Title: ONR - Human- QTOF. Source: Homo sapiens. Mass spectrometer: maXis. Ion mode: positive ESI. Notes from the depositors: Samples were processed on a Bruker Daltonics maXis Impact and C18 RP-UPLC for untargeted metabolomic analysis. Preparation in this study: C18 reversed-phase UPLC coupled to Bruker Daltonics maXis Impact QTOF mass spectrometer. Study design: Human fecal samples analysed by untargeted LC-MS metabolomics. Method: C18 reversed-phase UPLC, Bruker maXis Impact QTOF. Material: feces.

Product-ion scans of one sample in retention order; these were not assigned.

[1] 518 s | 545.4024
131.0840,45 | 545.4000,999

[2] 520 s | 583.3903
89.0615,18 | 249.1468,17 | 393.9740,21 | 558.0190,50 | 581.3242,19 | 581.3675,46 | 583.3906,999

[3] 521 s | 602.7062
89.0595,25 | 107.0841,27 | 128.9533,25 | 133.0861,38 | 144.0742,22 | 177.1112,25 | 237.1114,23 | 307.1853,23 | 601.0318,27 | 602.7067,999

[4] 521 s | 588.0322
133.0864,30 | 166.0894,21 | 177.1132,37 | 558.0149,49 | 584.4041,47 | 584.8992,51 | 585.3874,25 | 586.0539,43 | 586.3525,28 | 588.0319,999

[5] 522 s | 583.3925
133.0876,16 | 166.0928,20 | 177.1184,21 | 333.1967,19 | 558.0184,39 | 558.6893,26 | 580.3909,14 | 580.6133,15 | 581.3672,18 | 583.3933,999

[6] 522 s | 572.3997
89.0589,528 | 133.0869,478 | 177.1149,619 | 215.1287,545 | 311.2961,732 | 313.1991,515 | 389.2545,999 | 447.2898,819 | 505.3418,528 | 569.3750,478

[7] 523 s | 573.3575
133.0845,24 | 144.0749,21 | 166.0884,28 | 215.1268,70 | 311.2932,46 | 389.2469,39 | 447.2969,65 | 505.3327,21 | 571.3522,28 | 573.3562,999

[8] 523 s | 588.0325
89.0616,32 | 133.0868,27 | 144.0743,32 | 189.1638,28 | 558.0102,103 | 584.4034,46 | 584.8980,111 | 585.3795,39 | 586.0398,65 | 588.0317,999

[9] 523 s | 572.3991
117.0910,423 | 175.1321,398 | 188.1004,412 | 215.1289,703 | 311.2932,742 | 447.2931,999 | 448.2968,375 | 505.3312,576 | 563.3827,621 | 570.4858,454

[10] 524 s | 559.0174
89.0598,17 | 115.0744,31 | 133.0858,36 | 144.0763,30 | 177.1097,21 | 221.1387,18 | 419.2235,19 | 481.2569,19 | 556.6804,17 | 559.0151,999

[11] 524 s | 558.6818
89.0590,30 | 125.0968,18 | 133.0867,31 | 144.0769,22 | 177.1093,21 | 261.1429,15 | 333.1900,18 | 419.2302,13 | 555.2734,14 | 558.6806,999

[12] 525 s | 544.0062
89.0614,21 | 133.0842,15 | 144.0716,12 | 166.0900,27 | 177.1098,29 | 193.0835,14 | 377.2091,26 | 485.3567,13 | 544.0049,999

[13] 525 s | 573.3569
133.0848,34 | 215.1272,86 | 311.2943,70 | 389.2522,36 | 447.2913,58 | 505.3350,57 | 529.3405,41 | 570.4740,56 | 571.3560,41 | 573.3553,999

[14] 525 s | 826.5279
89.0593,20 | 133.0835,22 | 175.0939,22 | 184.0753,20 | 226.9502,20 | 295.1504,21 | 333.1542,19 | 798.8218,22 | 824.5486,31 | 826.5261,999

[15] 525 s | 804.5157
123.1170,7 | 133.0849,15 | 177.1123,10 | 232.1300,17 | 553.2618,7 | 801.4825,14 | 801.5282,11 | 802.5283,16 | 804.5132,999

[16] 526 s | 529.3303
119.0848,80 | 133.0838,38 | 144.0761,48 | 177.1108,44 | 321.2442,21 | 333.1903,23 | 377.2113,28 | 527.3254,34 | 527.6605,33 | 529.3293,999

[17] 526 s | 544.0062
133.0863,36 | 144.0785,15 | 200.9536,15 | 216.9184,14 | 309.1743,13 | 331.1700,14 | 333.1850,16 | 541.3640,28 | 542.3414,18 | 544.0049,999

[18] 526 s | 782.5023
89.0588,9 | 133.0845,18 | 144.0779,12 | 177.1110,10 | 184.0729,21 | 377.2159,8 | 779.5185,8 | 780.0167,8 | 780.5125,9 | 782.5010,999

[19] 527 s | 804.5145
133.0831,14 | 155.1042,13 | 177.1108,15 | 289.1570,11 | 738.4808,16 | 738.9668,19 | 769.4614,11 | 801.5079,14 | 802.0381,16 | 804.5141,999

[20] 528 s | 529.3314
89.0588,36 | 109.0999,22 | 144.0767,25 | 177.1120,36 | 181.0833,22 | 200.9534,37 | 527.3412,28 | 529.3289,999

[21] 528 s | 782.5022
131.0705,9 | 144.0795,9 | 184.0746,23 | 716.4517,24 | 716.9491,16 | 738.4843,13 | 738.9692,18 | 739.4716,9 | 779.5115,22 | 782.4991,999

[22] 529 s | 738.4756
89.0584,7 | 133.0851,17 | 166.0910,8 | 177.1103,11 | 377.2166,7 | 735.4671,11 | 736.4761,5 | 738.4738,999

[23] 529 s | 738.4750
89.0571,5 | 133.0852,9 | 166.0888,9 | 177.1111,8 | 333.1838,6 | 735.4682,10 | 736.4683,5 | 738.4749,999

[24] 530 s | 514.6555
283.2630,31 | 514.6536,999

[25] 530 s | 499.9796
87.0448,80 | 499.9787,999

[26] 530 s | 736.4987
89.0585,902 | 124.0805,513 | 133.0853,999 | 188.1034,494 | 313.2766,921 | 377.2146,424 | 694.9469,412 | 701.9323,346 | 733.4786,929 | 734.4470,528

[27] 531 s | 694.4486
89.0592,8 | 133.0857,8 | 177.1106,7 | 694.4479,999

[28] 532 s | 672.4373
89.0595,10 | 133.0856,15 | 177.1146,7 | 200.9499,5 | 669.4333,9 | 672.4346,999

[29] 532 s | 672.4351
89.0590,7 | 133.0858,9 | 177.1122,7 | 672.4351,999

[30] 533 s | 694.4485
89.0585,10 | 133.0846,13 | 177.1109,8 | 311.2977,7 | 691.4972,21 | 692.4978,10 | 694.4477,999
